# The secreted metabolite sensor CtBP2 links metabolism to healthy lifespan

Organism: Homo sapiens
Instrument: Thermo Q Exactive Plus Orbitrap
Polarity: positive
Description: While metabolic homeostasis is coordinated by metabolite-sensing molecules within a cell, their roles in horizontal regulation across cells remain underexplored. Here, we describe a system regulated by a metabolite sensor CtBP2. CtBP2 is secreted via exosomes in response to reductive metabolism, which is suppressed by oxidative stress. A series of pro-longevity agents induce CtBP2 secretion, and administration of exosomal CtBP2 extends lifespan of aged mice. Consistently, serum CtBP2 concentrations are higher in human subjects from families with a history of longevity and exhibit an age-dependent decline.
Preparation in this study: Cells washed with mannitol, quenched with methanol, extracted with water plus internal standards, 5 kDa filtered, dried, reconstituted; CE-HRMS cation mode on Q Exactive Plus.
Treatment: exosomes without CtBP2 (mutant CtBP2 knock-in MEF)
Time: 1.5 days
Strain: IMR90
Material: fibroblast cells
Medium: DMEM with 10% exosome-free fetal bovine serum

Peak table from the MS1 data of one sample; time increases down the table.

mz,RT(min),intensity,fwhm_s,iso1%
205.154,5.92,6.9e4,2,8
290.145,5.92,5.0e4,3,12
312.639,5.92,2.4e4,3,28
145.576,5.92,1.4e4,2,-
179.128,5.93,1.0e5,3,16
357.249,5.93,5.3e4,3,21
155.592,5.93,3.2e4,2,15
310.175,5.94,3.4e4,3,-
137.071,5.94,2.8e4,4,-
134.117,5.94,2.6e4,2,-
736.107,5.94,2.0e4,2,-
163.595,5.94,1.6e4,3,17
106.086,5.95,4.7e4,2,-
172.120,5.95,1.5e4,2,-
185.128,5.96,1.0e5,2,17
369.249,5.96,3.9e4,2,21
127.072,5.96,1.5e4,2,-
141.091,5.96,1.4e4,5,-
111.011,5.97,1.4e4,65,-
727.107,5.98,7.1e4,3,17
88.076,5.98,2.9e4,3,-
132.102,5.98,2.7e4,3,-
757.082,5.98,1.6e4,3,19
223.165,5.99,2.3e4,3,-
100.112,5.99,1.2e4,3,-
104.071,6.00,6.6e4,2,-
319.139,6.00,5.0e4,3,-
160.073,6.00,2.1e4,3,18
338.182,6.01,1.6e4,3,12
87.044,6.01,1.1e5,2,6
169.594,6.01,1.6e4,2,20
120.102,6.03,9.9e4,3,-
105.074,6.03,8.1e4,3,11
104.069,6.03,1.3e4,2,-
90.091,6.04,2.1e4,3,-
141.091,6.07,1.6e4,20,-
159.113,6.07,1.4e4,3,-
124.087,6.07,2.3e4,2,-
215.128,6.07,1.9e4,69,-
407.666,6.07,1.6e4,6,35
400.658,6.09,3.9e4,4,36
203.150,6.09,2.5e4,3,-
267.441,6.10,1.9e4,4,27
206.152,6.11,8.3e4,2,24
142.097,6.11,1.5e4,11,-
172.071,6.11,1.2e4,3,-
129.066,6.12,1.2e4,3,-
375.223,6.13,3.6e4,2,-
201.608,6.13,2.1e4,3,-
120.065,6.14,2.1e4,3,-
168.077,6.15,7.7e4,2,6
167.110,6.15,1.5e4,3,-
118.122,6.16,6.1e4,2,-
174.118,6.16,1.6e4,4,-
456.644,6.16,1.4e4,3,-
570.804,6.16,1.4e4,3,-
456.845,6.17,1.6e4,3,-
180.123,6.17,1.6e4,3,-
157.086,6.17,1.5e4,48,-
113.060,6.18,1.2e4,7,-
168.979,6.19,6.9e4,4,-
136.953,6.19,3.7e4,2,-
191.972,6.19,3.2e4,2,-
164.948,6.19,2.8e4,2,-
122.974,6.19,2.7e4,2,-
667.087,6.19,2.4e4,18,17
162.969,6.19,2.4e4,2,-
118.942,6.19,2.4e4,2,-
180.979,6.19,2.3e4,2,-
160.084,6.19,2.2e4,3,-
90.948,6.19,2.2e4,2,-
104.963,6.19,2.2e4,2,-
170.980,6.19,2.1e4,2,-
106.964,6.19,2.1e4,2,-
148.973,6.19,2.0e4,2,-
163.977,6.19,1.8e4,2,-
182.958,6.19,1.7e4,2,-
179.128,6.19,1.6e4,3,-
319.161,6.19,1.5e4,3,-
205.988,6.19,1.4e4,2,-
196.974,6.19,1.2e4,7,-
177.993,6.19,1.2e4,2,-
129.102,6.20,3.1e4,3,-
61.040,6.20,1.3e4,40,-
104.107,6.21,6.4e4,2,-
137.071,6.21,1.7e4,2,-
123.014,6.21,1.5e4,2,-
156.042,6.21,1.4e4,2,-
382.181,6.22,5.0e4,3,16
174.118,6.23,2.1e4,3,25
347.228,6.23,1.7e4,2,-
644.010,6.25,1.7e4,25,-
134.081,6.25,1.6e4,3,-
261.155,6.25,1.6e4,3,-
118.086,6.26,1.1e5,5,-
118.122,6.26,9.1e4,3,6
180.136,6.26,1.7e4,2,-
117.110,6.26,1.3e4,2,-
191.594,6.27,1.3e5,3,13
132.077,6.27,9.2e4,2,-
132.065,6.27,1.3e4,3,-
127.050,6.28,2.9e4,3,-
174.087,6.29,2.1e4,2,-
739.107,6.30,5.7e4,3,20
101.060,6.30,5.2e4,3,6
100.076,6.30,3.0e4,3,-
408.185,6.30,1.4e4,3,33
194.139,6.31,2.0e4,3,23
180.100,6.32,1.6e4,2,-
187.144,6.33,2.9e4,3,21
229.129,6.33,2.4e4,3,-
141.066,6.34,1.6e4,3,-
148.097,6.35,5.6e4,3,6
401.287,6.35,2.3e4,2,21
201.147,6.36,1.4e4,3,-
113.060,6.36,1.2e4,4,-
221.170,6.37,6.6e4,2,36
188.115,6.37,1.5e4,4,23
147.113,6.38,7.1e4,2,5
104.107,6.38,6.7e4,2,-
137.029,6.38,6.2e4,2,12
175.119,6.38,4.4e4,2,-
396.197,6.38,2.9e4,3,17
143.118,6.38,2.6e4,2,-
151.045,6.38,2.3e4,2,-
119.019,6.38,2.0e4,2,-
123.014,6.38,1.6e4,2,-
137.071,6.38,1.4e4,3,-
247.140,6.38,1.3e4,4,-
104.071,6.38,1.3e4,2,-
132.077,6.39,2.4e4,3,-
181.107,6.40,3.7e4,3,16
195.123,6.40,1.7e4,4,19
667.087,6.41,2.0e4,7,18
361.207,6.41,1.7e4,3,-
69.113,6.42,4.8e4,39,-
177.069,6.42,2.1e4,2,-
218.138,6.42,1.6e4,40,-
141.091,6.42,1.5e4,9,-
243.684,6.43,1.1e5,2,17
164.128,6.44,6.1e4,2,7
196.095,6.44,2.4e4,3,-
485.358,6.45,3.4e4,3,28
206.600,6.45,3.3e4,2,-
172.094,6.45,2.0e4,2,-
444.732,6.45,1.3e4,3,42
147.076,6.46,2.7e4,2,-
203.102,6.46,2.5e4,3,-
104.071,6.47,1.2e5,2,-
144.063,6.47,1.2e5,2,-
265.137,6.47,9.4e4,2,7
743.102,6.47,6.6e4,3,20
144.102,6.47,5.2e4,2,-
123.078,6.47,3.1e4,2,-
160.037,6.47,2.3e4,2,-
146.117,6.47,2.1e4,3,-
239.160,6.47,2.0e4,3,-
119.094,6.47,1.3e4,2,-
146.092,6.48,1.3e5,2,-
139.050,6.48,1.0e5,3,8
195.110,6.48,2.1e4,3,-
161.107,6.48,1.6e4,2,-
141.066,6.49,5.0e4,3,-
188.115,6.49,3.7e4,3,22
134.081,6.49,2.2e4,3,-
375.223,6.49,1.6e4,3,-
173.092,6.49,1.4e4,4,-
76.039,6.50,1.2e5,2,-
160.132,6.50,2.1e4,3,-
340.465,6.50,1.3e4,3,-
212.618,6.51,6.8e4,2,-
243.157,6.51,2.4e4,2,-
120.065,6.51,2.2e4,2,-
424.229,6.51,1.9e4,2,-
213.608,6.51,1.8e4,2,-
132.102,6.51,1.4e4,2,-
196.095,6.51,1.3e4,2,-
161.136,6.52,8.3e4,2,-
273.119,6.52,2.4e4,3,-
465.230,6.52,2.2e4,2,-
74.565,6.52,3.9e4,2,-
77.557,6.52,3.7e4,2,-
280.175,6.52,2.8e4,5,10
167.092,6.52,1.8e4,3,-
232.118,6.52,1.6e4,4,-
479.245,6.52,1.2e4,3,-
77.036,6.53,9.8e4,3,-
280.022,6.53,6.3e4,3,6
156.076,6.53,4.7e4,4,-
74.565,6.53,2.9e4,3,-
77.558,6.53,2.9e4,2,-
264.050,6.53,1.9e4,2,-
234.133,6.53,1.8e4,4,-
250.128,6.53,1.7e4,5,-
248.072,6.53,1.7e4,3,-
325.093,6.53,1.4e4,4,-
246.133,6.53,1.4e4,5,-
339.081,6.53,1.3e4,2,-
276.144,6.54,3.7e4,5,14
264.144,6.54,2.8e4,5,8
290.159,6.54,2.1e4,5,14
98.021,6.54,2.1e4,5,-
262.128,6.54,2.0e4,5,-
210.133,6.54,1.6e4,5,-
224.128,6.55,2.8e4,17,18
175.119,6.56,5.2e4,6,-
147.113,6.56,3.9e4,9,-
262.139,6.57,3.0e4,4,-
113.995,6.57,2.2e4,5,-
484.276,6.57,1.4e4,4,-
69.113,6.58,4.5e4,9,-
242.642,6.58,3.4e4,6,-
659.984,6.59,1.1e5,3,14
104.107,6.60,3.3e4,3,-
223.142,6.60,2.7e4,4,26
137.029,6.60,2.4e4,7,16
219.626,6.62,1.2e4,4,-
167.013,6.63,3.1e4,21,-
323.217,6.64,3.5e4,3,13
279.191,6.64,1.8e4,4,16
131.573,6.65,6.0e4,2,-
566.425,6.65,2.4e4,4,-
756.560,6.65,2.3e4,5,-
265.196,6.65,1.5e4,4,32
754.229,6.66,1.3e5,4,6
566.049,6.66,1.1e5,4,-
646.483,6.66,1.1e5,4,-
566.174,6.66,7.2e4,4,-
647.056,6.66,5.8e4,4,-
503.044,6.66,3.8e4,3,63
503.155,6.66,3.7e4,4,-
503.267,6.66,3.7e4,4,-
647.199,6.66,3.5e4,4,-
565.924,6.67,1.2e5,4,-
565.799,6.67,1.1e5,4,42
754.062,6.67,9.7e4,4,111
646.913,6.67,8.8e4,4,-
649.055,6.67,8.5e4,4,-
754.563,6.67,7.8e4,4,-
567.923,6.67,7.2e4,4,-
568.049,6.67,6.0e4,4,-
262.139,6.67,6.0e4,3,10
753.894,6.67,5.5e4,4,41
567.798,6.67,5.2e4,5,63
565.673,6.67,5.0e4,4,8
646.340,6.67,5.0e4,4,30
649.198,6.67,4.9e4,3,-
568.174,6.67,4.7e4,4,-
649.341,6.67,3.0e4,4,-
108.571,6.67,2.3e4,3,-
504.821,6.67,1.8e4,3,78
568.424,6.67,1.6e4,3,-
502.932,6.67,1.5e4,4,-
649.485,6.67,1.2e4,5,-
648.911,6.68,8.1e4,4,-
756.894,6.68,7.7e4,4,4
756.727,6.68,6.2e4,4,100
648.768,6.68,5.3e4,4,-
757.229,6.68,5.0e4,4,-
648.625,6.68,3.2e4,3,28
504.933,6.68,2.0e4,5,-
106.050,6.68,1.7e4,4,-
757.562,6.68,1.3e4,5,-
161.092,6.69,4.2e4,3,7
327.144,6.69,2.0e4,3,43
505.044,6.69,1.9e4,3,-
490.213,6.69,1.7e4,3,45
227.605,6.70,1.4e5,3,22
181.987,6.70,2.8e4,22,-
236.642,6.70,2.1e4,4,21
454.203,6.70,1.7e4,3,-
241.129,6.70,1.4e4,3,-
141.091,6.70,1.4e4,7,-
476.275,6.70,1.3e4,3,63
69.113,6.71,3.3e4,5,-
524.957,6.71,1.7e4,3,55
170.081,6.71,1.3e5,2,-
248.113,6.71,1.6e4,3,-
244.645,6.71,1.5e4,3,-
172.097,6.72,3.5e4,3,-
232.621,6.72,1.4e4,3,26
464.234,6.72,1.2e4,3,-
771.066,6.73,1.1e5,4,-
660.916,6.73,1.0e5,4,-
660.772,6.73,9.0e4,4,-
660.629,6.73,7.3e4,4,9
578.302,6.73,6.6e4,4,-
770.398,6.73,6.1e4,4,57
661.059,6.73,6.0e4,4,-
578.427,6.73,5.6e4,3,-
578.176,6.73,4.6e4,4,53
660.486,6.73,4.2e4,4,34
661.202,6.73,3.7e4,4,-
168.979,6.73,2.9e4,13,-
578.803,6.73,1.5e4,3,-
514.046,6.73,1.2e4,4,64
538.535,6.73,1.2e4,2,-
773.398,6.74,8.7e4,4,-
171.084,6.74,7.8e4,3,7
773.231,6.74,6.5e4,4,114
578.552,6.74,3.9e4,4,-
580.426,6.74,3.6e4,4,-
662.914,6.74,3.5e4,4,-
661.345,6.74,2.5e4,4,-
578.051,6.74,2.5e4,4,-
287.160,6.74,2.1e4,3,-
152.071,6.74,1.8e4,3,-
154.086,6.75,6.1e4,3,8
773.732,6.75,5.1e4,4,-
133.061,6.75,5.1e4,3,-
663.058,6.75,4.2e4,4,-
663.201,6.75,3.8e4,5,-
663.344,6.75,3.1e4,4,-
663.488,6.75,2.1e4,4,-
163.083,6.76,8.4e4,2,-
580.301,6.76,2.9e4,4,-
580.552,6.76,2.0e4,5,-
104.107,6.76,1.7e4,5,-
248.647,6.76,1.5e4,3,-
290.145,6.77,8.0e4,3,10
271.103,6.77,7.3e4,3,13
773.064,6.77,3.1e4,4,57
580.176,6.77,3.0e4,4,-
122.574,6.77,2.5e4,3,-
146.078,6.77,2.2e4,3,-
238.147,6.77,1.7e4,3,-
662.771,6.77,1.6e4,4,-
580.050,6.77,1.3e4,5,-
794.411,6.77,6.5e4,4,12
680.925,6.77,3.0e4,5,20
136.055,6.77,2.4e4,3,-
794.077,6.77,2.0e4,4,-
273.119,6.77,1.3e4,3,-
157.086,6.77,1.3e4,4,-
794.244,6.78,4.4e4,5,155
681.211,6.78,4.0e4,5,-
596.061,6.78,2.9e4,4,42
160.133,6.78,2.0e4,3,-
201.112,6.78,1.8e4,31,-
145.049,6.78,1.3e4,2,-
440.187,6.79,4.4e4,3,21
91.039,6.79,4.2e4,4,-
326.157,6.79,2.1e4,3,-
649.313,6.79,2.1e4,3,29
85.028,6.79,2.0e4,3,-
598.186,6.79,1.6e4,5,-
183.597,6.79,1.4e4,3,-
128.070,6.79,1.4e4,2,-
127.039,6.79,1.4e4,3,-
163.582,6.79,1.4e4,3,-
97.028,6.79,1.3e4,3,-
220.597,6.80,1.1e5,3,14
794.745,6.80,5.0e4,6,-
681.068,6.80,4.7e4,4,-
596.186,6.80,2.6e4,4,-
146.154,6.80,2.4e4,3,-
681.496,6.80,2.1e4,7,-
797.578,6.80,1.9e4,4,-
280.175,6.80,1.7e4,7,-
592.683,6.80,1.7e4,5,-
795.244,6.80,1.3e4,7,-
527.275,6.80,1.2e4,5,-
790.241,6.81,6.8e4,4,73
790.075,6.81,6.2e4,3,98
677.494,6.81,6.1e4,5,-
677.637,6.81,5.0e4,4,-
593.059,6.81,4.3e4,4,13
792.075,6.81,4.2e4,4,74
677.350,6.81,4.1e4,4,-
592.933,6.81,4.1e4,4,-
677.780,6.81,4.0e4,3,32
681.354,6.81,4.0e4,4,-
592.808,6.81,3.8e4,4,42
679.636,6.81,3.3e4,4,14
797.077,6.81,3.2e4,4,76
678.922,6.81,3.0e4,3,-
796.910,6.81,2.9e4,5,104
594.808,6.81,2.9e4,3,36
593.184,6.81,2.7e4,4,61
677.207,6.81,2.6e4,3,26
683.640,6.81,2.4e4,4,-
594.309,6.81,2.3e4,3,34
677.923,6.81,2.3e4,4,-
595.936,6.81,2.2e4,4,78
598.061,6.81,2.1e4,5,-
683.353,6.81,2.0e4,5,-
683.495,6.81,2.0e4,5,-
683.210,6.81,1.8e4,4,-
594.435,6.81,1.7e4,3,33
791.741,6.81,1.7e4,3,-
789.907,6.81,1.5e4,5,-
593.434,6.81,1.3e4,4,-
794.911,6.82,3.3e4,5,-
791.908,6.82,3.0e4,4,113
679.922,6.82,2.7e4,5,-
679.066,6.82,2.3e4,4,-
679.352,6.82,2.3e4,3,24
680.065,6.82,2.2e4,5,-
795.077,6.82,2.0e4,6,-
679.495,6.82,1.8e4,6,-
